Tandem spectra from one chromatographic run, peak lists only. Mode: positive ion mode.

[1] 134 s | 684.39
strong (>30%): 429.24 359.03
medium (5-30%): 358.33 355.19 341.15 325.17
weak (<5%): 269.06

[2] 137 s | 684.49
strong (>30%): 429.25 358.95
medium (5-30%): 355.18 341.22
weak (<5%): 358.35 325.13 269.05

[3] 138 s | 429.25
strong (>30%): 359.04
medium (5-30%): 358.41 341.22

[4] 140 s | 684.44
strong (>30%): 429.24 358.94
medium (5-30%): 355.29 341.11
weak (<5%): 325.10 269.06

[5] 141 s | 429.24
strong (>30%): 359.05
medium (5-30%): 358.38 341.16

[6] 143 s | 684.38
strong (>30%): 429.26 358.87
medium (5-30%): 355.22 341.12
weak (<5%): 325.17 269.06

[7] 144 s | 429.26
strong (>30%): 358.94
medium (5-30%): 358.27 341.13

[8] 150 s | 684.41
strong (>30%): 429.30 359.06
medium (5-30%): 358.39 355.22 341.21 325.08
weak (<5%): 269.04

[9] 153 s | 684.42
strong (>30%): 429.30 358.87
medium (5-30%): 355.18 341.15
weak (<5%): 325.17 269.11

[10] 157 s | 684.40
strong (>30%): 429.24 358.87
medium (5-30%): 355.30 341.14 325.16

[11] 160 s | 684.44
strong (>30%): 429.24 358.91
medium (5-30%): 355.24 341.13 325.17
weak (<5%): 269.11

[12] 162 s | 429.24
strong (>30%): 358.99
medium (5-30%): 358.32 341.13

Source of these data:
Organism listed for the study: Cudrania tricuspidata
Dataset: Cudrania Other Instrument
Repository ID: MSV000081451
